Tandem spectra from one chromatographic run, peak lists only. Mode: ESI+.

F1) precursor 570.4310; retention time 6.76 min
Vs 50-100%	553.428
S 15-50%	133.084 371.225 554.433
M 4-15%	177.111 221.138 271.259 309.190 315.288 555.435

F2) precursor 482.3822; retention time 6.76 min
Vs 50-100%	283.174 465.377
S 15-50%	133.084 466.381
M 4-15%	177.110 183.210 271.262 284.176 315.286 467.386

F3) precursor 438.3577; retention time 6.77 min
Vs 50-100%	239.148 421.350
S 15-50%	133.084 240.151 422.353
M 4-15%	177.111 195.121 423.355
W 0-4%	121.098 221.139

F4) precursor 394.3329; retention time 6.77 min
Vs 50-100%	195.121 377.323
S 15-50%	133.084 196.124
M 4-15%	127.145 177.111 378.327
W 0-4%	197.128 351.249 379.326

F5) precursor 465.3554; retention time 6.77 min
Vs 50-100%	133.084 283.174
S 15-50%	177.110 183.208
M 4-15%	134.087 178.114 195.120 221.132 239.142 348.238

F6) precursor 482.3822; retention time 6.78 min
Vs 50-100%	283.173 465.377
S 15-50%	466.379
M 4-15%	133.085 177.110 284.176
W 0-4%	221.136 271.261 315.288 467.383

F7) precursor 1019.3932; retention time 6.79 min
Vs 50-100%	521.213
S 15-50%	522.216
M 4-15%	177.090 516.256
W 0-4%	105.032 178.093 517.260 523.217

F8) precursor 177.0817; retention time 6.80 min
Vs 50-100%	105.032 123.042
S 15-50%	106.036
M 4-15%	115.983 124.050 153.953

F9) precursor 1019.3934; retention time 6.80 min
Vs 50-100%	521.213
S 15-50%	522.216
M 4-15%	177.090 523.218
W 0-4%	105.032 178.093 399.174 516.256 517.258

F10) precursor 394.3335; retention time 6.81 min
Vs 50-100%	195.122 377.324
S 15-50%	378.327
M 4-15%	133.085 177.110 183.208 196.125 379.332
W 0-4%	151.094 227.236

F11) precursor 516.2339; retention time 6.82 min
Vs 50-100%	177.090
M 4-15%	105.032 178.093 377.195
W 0-4%	123.042 378.198

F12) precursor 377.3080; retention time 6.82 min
Vs 50-100%	195.121
S 15-50%	133.085
M 4-15%	105.031 134.087 151.095 177.089 177.112 183.207 196.126 337.103

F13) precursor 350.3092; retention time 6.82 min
Vs 50-100%	151.095
S 15-50%	333.298
M 4-15%	127.145 133.084 152.099 183.205 227.232
W 0-4%	113.132 214.024 334.300

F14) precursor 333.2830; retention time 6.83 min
Vs 50-100%	105.032 149.059 151.095
M 4-15%	107.068 113.130 127.148 133.085 134.090 150.064 183.201

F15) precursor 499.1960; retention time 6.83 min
Vs 50-100%	177.089
S 15-50%	105.033 178.093 377.192
M 4-15%	123.043 261.099 378.199 386.246 445.330 497.358

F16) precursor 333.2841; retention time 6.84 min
Vs 50-100%	149.058
S 15-50%	105.032 151.093
M 4-15%	106.036 107.070 121.099 133.087 150.062 151.064 229.094

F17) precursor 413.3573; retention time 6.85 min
Vs 50-100%	395.365
S 15-50%	105.068 159.114 173.134 177.092 215.175 243.208 273.223 396.370 411.238

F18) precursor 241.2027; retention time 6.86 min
Vs 50-100%	121.101 205.193 223.204
S 15-50%	109.101 123.116 135.116 139.109 149.131 167.141 206.194

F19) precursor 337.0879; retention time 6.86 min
Vs 50-100%	225.219 299.257 300.255 335.256
S 15-50%	111.118 153.018 196.013 205.100 221.118 317.257

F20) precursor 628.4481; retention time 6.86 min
Vs 50-100%	413.376
S 15-50%	133.098 337.105 395.363 396.373 414.379 431.385
M 4-15%	175.143 279.168 606.375

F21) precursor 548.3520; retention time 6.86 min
Vs 50-100%	273.168 313.233 401.214
S 15-50%	111.042 201.109 241.215 314.238 513.337 531.347 548.360

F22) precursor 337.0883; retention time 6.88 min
Vs 50-100%	295.222 335.258
S 15-50%	121.028 121.100 125.091 131.000 226.222 230.166 243.245 263.185

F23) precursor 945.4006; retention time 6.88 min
Vs 50-100%	177.088 423.191 545.231 569.255 623.300 624.304 745.344 941.493 942.497 943.514

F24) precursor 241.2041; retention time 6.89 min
Vs 50-100%	149.132 205.193 223.203
S 15-50%	95.085 109.100 111.079 121.100 125.096 135.115 153.126

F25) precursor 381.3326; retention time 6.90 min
Vs 50-100%	107.085 125.137 130.082 133.096 145.098 147.112 157.099 195.121 255.209 261.257

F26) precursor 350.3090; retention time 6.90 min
Vs 50-100%	151.095
M 4-15%	107.070 119.086 133.084 152.098 183.210 333.297 334.306 348.262
W 0-4%	127.148

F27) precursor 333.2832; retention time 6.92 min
Vs 50-100%	149.058
S 15-50%	150.064 151.093
M 4-15%	105.034 113.133 119.085 133.087 143.105 148.986 178.161

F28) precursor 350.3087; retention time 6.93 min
Vs 50-100%	151.095
S 15-50%	333.299
M 4-15%	119.086 133.085 152.097 331.261 334.303
W 0-4%	107.070 214.193 311.252

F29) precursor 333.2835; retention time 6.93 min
Vs 50-100%	149.059
S 15-50%	105.032 133.084 151.095
M 4-15%	127.147 147.080 150.060 191.135 295.230 315.256

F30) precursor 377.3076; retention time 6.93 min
Vs 50-100%	195.120
S 15-50%	133.085 196.123
M 4-15%	89.059 105.035 113.134 151.094 177.111 287.240 337.099

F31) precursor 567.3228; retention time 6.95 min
Vs 50-100%	371.227 553.430
S 15-50%	177.110
M 4-15%	133.086 274.216 309.213 327.194 427.445 528.388 554.437

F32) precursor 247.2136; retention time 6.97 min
Vs 50-100%	229.214
S 15-50%	230.219
M 4-15%	103.073 117.090 123.116
W 0-4%	111.115 125.096 171.133 173.148 244.235

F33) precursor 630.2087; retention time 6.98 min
Vs 50-100%	105.033 106.032 133.102 163.072 261.109 263.115 287.087 337.111 414.376 443.343

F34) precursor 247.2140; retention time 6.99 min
Vs 50-100%	229.214
S 15-50%	230.218
M 4-15%	103.074 117.091 131.104 153.127 173.154 191.178
W 0-4%	109.097 123.115

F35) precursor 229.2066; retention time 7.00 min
Vs 50-100%	95.085 97.100 103.075 117.088 191.179
S 15-50%	107.084 124.130 201.189 204.133 209.184

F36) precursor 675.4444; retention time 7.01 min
Vs 50-100%	337.103 365.133
M 4-15%	163.076 225.169 338.103 343.161 366.137 441.305 669.448 672.487

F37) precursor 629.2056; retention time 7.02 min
Vs 50-100%	163.073 221.135 261.110 622.933 623.433 627.217
S 15-50%	337.104 338.105 430.368 623.936

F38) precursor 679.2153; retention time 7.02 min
Vs 50-100%	337.103 365.134
S 15-50%	366.136
M 4-15%	126.102 164.078 248.949 251.077 338.107 341.221 377.190

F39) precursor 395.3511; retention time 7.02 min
Vs 50-100%	195.121 377.324
S 15-50%	105.069 133.086 145.100 177.110 255.212 378.329
M 4-15%	183.207 275.271

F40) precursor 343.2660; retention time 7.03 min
Vs 50-100%	163.074
S 15-50%	105.032 233.226
M 4-15%	121.101 164.074 177.157 251.231 326.276 341.265 343.266

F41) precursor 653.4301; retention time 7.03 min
Vs 50-100%	337.103
S 15-50%	338.106 365.134
M 4-15%	311.253 321.125 366.143 375.225 632.172 645.863 651.483

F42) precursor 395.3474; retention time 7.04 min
Vs 50-100%	195.121 377.324
S 15-50%	133.085 145.100 159.114 378.326
M 4-15%	105.069 133.098 147.116 255.210

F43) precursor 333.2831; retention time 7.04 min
Vs 50-100%	149.058
S 15-50%	105.033 151.096
M 4-15%	98.973 106.035 120.085 133.083 150.062 205.193 314.282

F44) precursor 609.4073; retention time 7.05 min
Vs 50-100%	395.364
S 15-50%	163.074 396.368 447.383 600.922
M 4-15%	105.030 365.134 411.365 429.372 531.385

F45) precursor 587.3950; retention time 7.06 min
Vs 50-100%	133.084 578.905 579.407
S 15-50%	124.078 177.112 232.022 256.262 311.244 509.404 579.924

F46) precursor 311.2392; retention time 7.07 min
Vs 50-100%	127.110 153.091 163.150 183.110 197.065 261.279 276.231 279.120 292.683 309.128

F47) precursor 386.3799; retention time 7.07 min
Vs 50-100%	368.385
S 15-50%	369.392 370.387
M 4-15%	105.068 135.943 138.098 153.165 199.127 281.283 350.378

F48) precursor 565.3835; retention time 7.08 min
Vs 50-100%	133.084 333.189 556.895 557.404
S 15-50%	261.104 326.215 377.268 557.893 562.476 563.399

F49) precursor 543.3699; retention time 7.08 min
Vs 50-100%	534.882
S 15-50%	133.084 535.382 535.881 537.360 537.864
M 4-15%	89.061 124.078 233.071 523.463

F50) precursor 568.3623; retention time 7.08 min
Vs 50-100%	565.408
S 15-50%	133.085 557.398 559.364 565.911 566.416
M 4-15%	254.142 520.746 551.339 556.898

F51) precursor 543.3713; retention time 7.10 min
Vs 50-100%	534.886 535.383
S 15-50%	535.883 537.362
M 4-15%	133.083 241.253 329.304 537.864 540.448 541.455

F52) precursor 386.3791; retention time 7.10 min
Vs 50-100%	368.385
S 15-50%	338.372 369.393
M 4-15%	99.075 152.988 301.694 333.340 345.280 351.379 384.337

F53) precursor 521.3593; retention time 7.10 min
Vs 50-100%	512.869 513.371
S 15-50%	133.084 177.112 513.876 515.347
M 4-15%	221.135 227.163 289.153 504.866

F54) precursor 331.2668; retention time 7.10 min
Vs 50-100%	149.058
S 15-50%	105.032 150.060 239.234 313.272
M 4-15%	95.084 109.101 123.114 240.242 257.244

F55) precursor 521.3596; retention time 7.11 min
Vs 50-100%	512.870 513.368
S 15-50%	133.084 414.759 513.868 515.349 515.849
M 4-15%	177.112 415.758 514.396

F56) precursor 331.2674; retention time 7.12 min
Vs 50-100%	149.059
S 15-50%	105.033 313.272
M 4-15%	93.068 109.103 150.061 221.225 239.232 257.246 314.273

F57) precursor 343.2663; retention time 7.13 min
Vs 50-100%	163.074
S 15-50%	105.032
M 4-15%	135.117 164.077 174.137 218.077 223.136 302.185 307.279 341.276

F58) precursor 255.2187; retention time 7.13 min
Vs 50-100%	219.209
S 15-50%	109.099 121.099 135.116 139.109 149.131 153.126 163.147 167.142 237.219

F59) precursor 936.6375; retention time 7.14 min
Vs 50-100%	159.112 395.369 919.658
S 15-50%	105.071 133.087 183.010 441.271 920.660 921.678 933.525

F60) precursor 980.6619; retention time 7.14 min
Vs 50-100%	167.085 293.170 329.210 386.398 395.363 396.362 509.247 615.421 978.499 978.606

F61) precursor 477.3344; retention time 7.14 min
Vs 50-100%	468.842 469.345
S 15-50%	362.225 469.848 471.321
M 4-15%	370.732 460.334 461.837 470.350 471.825

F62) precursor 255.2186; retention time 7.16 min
Vs 50-100%	135.115 219.210
S 15-50%	109.100 125.094 139.111 149.131 163.146 181.156 220.213 237.221

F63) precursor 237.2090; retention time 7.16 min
Vs 50-100%	121.100 137.131 219.207
S 15-50%	109.102 111.116 123.078 135.114 136.122 149.131 177.173

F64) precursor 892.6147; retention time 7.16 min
Vs 50-100%	177.109 875.627 876.635
S 15-50%	133.084 286.287 329.301 353.217 441.335 635.326 877.646

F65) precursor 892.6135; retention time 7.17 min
Vs 50-100%	133.085 427.215 875.637 876.632
S 15-50%	146.096 177.107 265.167 285.280 889.450 889.524

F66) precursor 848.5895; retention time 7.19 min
Vs 50-100%	831.606
S 15-50%	133.085 177.110 285.276 309.186 329.302 353.212 427.203 832.607 833.605

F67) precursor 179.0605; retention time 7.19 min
Vs 50-100%	161.059
S 15-50%	133.063 162.061
M 4-15%	102.048 103.055 105.068 118.040 132.056 141.090 163.149

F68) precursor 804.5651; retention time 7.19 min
Vs 50-100%	293.174 311.188 787.574 788.581
S 15-50%	133.084 309.197 329.197 479.346 547.398 548.400

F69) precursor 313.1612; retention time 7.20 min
Vs 50-100%	149.058 311.164
S 15-50%	105.031 135.042 161.095 257.246
M 4-15%	136.045 150.061 162.099 239.231

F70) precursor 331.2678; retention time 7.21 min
Vs 50-100%	149.058 239.235 313.272
S 15-50%	109.098 123.115 314.274
M 4-15%	95.083 105.032 221.223 240.238

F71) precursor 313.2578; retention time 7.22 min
Vs 50-100%	149.059
S 15-50%	105.033 161.093 311.163
M 4-15%	95.086 225.216 239.235 275.259 293.181 311.251

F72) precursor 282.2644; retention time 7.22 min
Vs 50-100%	243.230 247.240 265.250
S 15-50%	109.099 114.089 128.105 135.114 149.130 226.216 261.240

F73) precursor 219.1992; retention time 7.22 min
Vs 50-100%	107.084 121.099 135.115 149.131
S 15-50%	93.066 95.087 122.104 123.120 163.147 217.107

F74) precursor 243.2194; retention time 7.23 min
Vs 50-100%	95.085 109.098 117.088 145.122 153.123 163.147 191.173 205.189 223.203 224.213

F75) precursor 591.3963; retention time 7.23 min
Vs 50-100%	411.360
S 15-50%	412.363 429.370
M 4-15%	107.084 301.212 304.259 413.368 430.374
W 0-4%	107.049 589.413

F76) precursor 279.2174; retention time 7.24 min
Vs 50-100%	93.067 107.083 149.022 149.095 247.242
S 15-50%	95.083 121.101 135.079 261.218 262.219

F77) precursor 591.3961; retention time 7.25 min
Vs 50-100%	411.360
S 15-50%	412.364
M 4-15%	413.367 429.372
W 0-4%	91.049 95.085 123.117 163.109 237.168 430.371

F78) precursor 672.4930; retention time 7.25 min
Vs 50-100%	655.496
S 15-50%	133.084 177.113 656.501 657.501
M 4-15%	285.277 286.280 329.300 353.211 459.277

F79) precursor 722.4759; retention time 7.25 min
Vs 50-100%	337.099 365.135 718.553 719.562
S 15-50%	162.133 177.089 411.282 701.528 719.476 720.317

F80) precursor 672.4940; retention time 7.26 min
Vs 50-100%	655.497
S 15-50%	177.111 656.501
M 4-15%	133.084 221.136 265.164 285.276 329.303 459.276 657.500

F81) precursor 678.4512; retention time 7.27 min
Vs 50-100%	337.104 365.134
S 15-50%	366.136
M 4-15%	123.082 150.063 338.104 379.273 435.229 674.531 675.530

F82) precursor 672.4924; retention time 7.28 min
Vs 50-100%	655.501 656.504
S 15-50%	133.084 149.056 265.162 657.498
M 4-15%	107.085 163.072 329.308 360.176

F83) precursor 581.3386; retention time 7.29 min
Vs 50-100%	567.445
S 15-50%	133.081 177.110 221.138 285.274 309.188 314.278 371.223 372.230 568.455

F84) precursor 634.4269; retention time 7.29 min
Vs 50-100%	179.121 241.190 325.228 337.102 348.175 365.139 613.482 614.484 631.406 631.504

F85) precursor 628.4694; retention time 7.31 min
Vs 50-100%	611.470 612.472
S 15-50%	177.110 221.143
M 4-15%	133.083 285.275 330.308 442.383 567.431 613.475

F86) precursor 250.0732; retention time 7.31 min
Vs 50-100%	232.074
S 15-50%	176.060 203.071 204.078 233.077
M 4-15%	105.033 151.052 177.066 178.073 202.065

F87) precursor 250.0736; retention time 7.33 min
Vs 50-100%	232.074
S 15-50%	203.072 204.078 233.077
M 4-15%	105.032 176.060 177.065 178.074
W 0-4%	169.063 202.064

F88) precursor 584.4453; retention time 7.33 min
Vs 50-100%	567.444 581.365 582.369
S 15-50%	568.447
M 4-15%	133.085 221.140 285.274 329.303 371.222 569.456

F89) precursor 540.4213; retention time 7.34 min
Vs 50-100%	523.418
S 15-50%	133.085 327.200 524.422
M 4-15%	177.111 221.137 285.276 329.304 525.427
W 0-4%	239.145

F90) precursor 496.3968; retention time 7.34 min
Vs 50-100%	479.393
S 15-50%	283.173 285.275 480.395
M 4-15%	133.084 177.111 329.302 481.400
W 0-4%	221.137 435.367

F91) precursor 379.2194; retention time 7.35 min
Vs 50-100%	250.085
S 15-50%	203.071 204.078 232.074 251.085
M 4-15%	177.065 202.061 223.032 233.075 337.106

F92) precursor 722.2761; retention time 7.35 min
Vs 50-100%	105.031 178.093 365.135
S 15-50%	177.089 377.199 379.279 381.295 545.230 719.467 720.446

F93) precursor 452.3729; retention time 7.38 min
Vs 50-100%	435.367
S 15-50%	133.085 239.148 436.370
M 4-15%	177.112 285.277 437.372
W 0-4%	197.225 329.304 391.341

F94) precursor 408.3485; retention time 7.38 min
Vs 50-100%	391.340
S 15-50%	133.085 195.121 392.344
M 4-15%	177.111 196.125 251.044 285.277 393.346
W 0-4%	151.094

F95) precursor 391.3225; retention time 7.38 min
Vs 50-100%	195.122 251.045
S 15-50%	133.085 134.087 151.095 197.226
M 4-15%	177.110 252.051 285.280 329.306

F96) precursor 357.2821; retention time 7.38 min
Vs 50-100%	163.074
S 15-50%	105.032 109.101 121.100 247.240 265.250 339.288 355.278
M 4-15%	95.082 97.100

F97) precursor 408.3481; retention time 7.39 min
Vs 50-100%	391.340
S 15-50%	195.121 251.045 392.343
M 4-15%	133.085 177.111 285.276 393.345
W 0-4%	196.125 252.048

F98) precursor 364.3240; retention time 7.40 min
Vs 50-100%	151.095 347.314
S 15-50%	133.084 348.318
M 4-15%	89.060 152.099 285.277
W 0-4%	107.068 141.162 241.250

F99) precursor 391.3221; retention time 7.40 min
Vs 50-100%	251.045
S 15-50%	133.084 195.121 252.047
M 4-15%	152.063 196.128 197.129 269.053 295.258
W 0-4%	168.055

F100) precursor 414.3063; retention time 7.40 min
Vs 50-100%	273.027
S 15-50%	119.087 244.213 259.168 274.031 291.038 295.264
M 4-15%	102.085 111.040 191.107

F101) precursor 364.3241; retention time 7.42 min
Vs 50-100%	151.095 347.310
S 15-50%	106.035 133.086 152.101 163.072 235.240 243.102 327.284 348.315

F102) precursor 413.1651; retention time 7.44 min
Vs 50-100%	273.027
S 15-50%	274.029
M 4-15%	149.132 227.130 253.050 258.043 275.028 291.045 295.257 411.311

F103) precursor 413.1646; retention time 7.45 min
Vs 50-100%	273.027
M 4-15%	177.091 252.045 274.029 291.041 295.253 411.360
W 0-4%	155.135 171.062 253.052

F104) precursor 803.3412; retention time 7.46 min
Vs 50-100%	413.183
S 15-50%	251.044 414.186
M 4-15%	252.049 253.051 273.027 391.203 392.204 415.190 431.190

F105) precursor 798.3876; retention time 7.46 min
Vs 50-100%	251.045
S 15-50%	252.048 391.201 413.182
M 4-15%	392.206
W 0-4%	153.071 233.037 269.056 393.207 795.572

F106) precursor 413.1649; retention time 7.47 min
Vs 50-100%	273.028
M 4-15%	227.122 252.046 253.051 274.030 291.037
W 0-4%	172.120 177.089 251.045 292.041

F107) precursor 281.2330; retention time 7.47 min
Vs 50-100%	245.224 263.233
S 15-50%	109.100 111.114 133.101 161.131 175.146 179.179 189.162 221.225

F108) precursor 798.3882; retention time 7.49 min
Vs 50-100%	251.045 391.201
S 15-50%	252.049 413.185
M 4-15%	253.052 269.056 392.205
W 0-4%	153.066 233.038 283.261

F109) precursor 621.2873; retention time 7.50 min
Vs 50-100%	177.089
S 15-50%	101.061 105.033 178.092 233.075 378.194 417.179 500.252 617.800 618.791

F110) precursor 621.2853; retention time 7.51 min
Vs 50-100%	105.032 177.090 233.076 251.043 417.188
S 15-50%	178.095 379.197 399.166 418.189 481.158

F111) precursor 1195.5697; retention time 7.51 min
Vs 50-100%	413.183
S 15-50%	273.027 414.187 803.380 804.378
M 4-15%	177.088 201.110 274.031 401.212 805.387

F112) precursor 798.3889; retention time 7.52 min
Vs 50-100%	251.045 391.201
S 15-50%	392.205 413.181
M 4-15%	252.048
W 0-4%	153.070 233.034 273.026 283.258 393.208

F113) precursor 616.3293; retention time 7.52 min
Vs 50-100%	177.089 377.194
S 15-50%	105.032 378.197 599.329
M 4-15%	123.043 178.095 265.078 379.197 477.290

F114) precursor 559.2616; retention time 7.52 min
Vs 50-100%	142.938 195.062 283.150 301.162 455.334
S 15-50%	123.041 233.110 439.335 456.338 521.383

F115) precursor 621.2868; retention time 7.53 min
Vs 50-100%	105.032 233.076 326.204 377.189 378.193 417.188 619.388
S 15-50%	379.194 399.176 481.170

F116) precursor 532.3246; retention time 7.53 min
Vs 50-100%	435.367
S 15-50%	141.113 309.277 436.367 452.391
M 4-15%	112.085 133.083 310.284 453.402 457.348

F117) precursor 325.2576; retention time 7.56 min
Vs 50-100%	141.126 183.136 251.235 279.230
S 15-50%	169.156 184.138 261.216 280.236 285.273 303.282

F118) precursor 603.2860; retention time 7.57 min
Vs 50-100%	365.136 483.366
S 15-50%	195.058 237.069 241.094 283.112 366.132 412.315 500.368 525.456

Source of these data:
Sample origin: Homo sapiens
Acquired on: maXis
Study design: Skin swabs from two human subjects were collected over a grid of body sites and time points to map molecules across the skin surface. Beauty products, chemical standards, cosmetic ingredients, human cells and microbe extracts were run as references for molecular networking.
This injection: material: skin swab
Data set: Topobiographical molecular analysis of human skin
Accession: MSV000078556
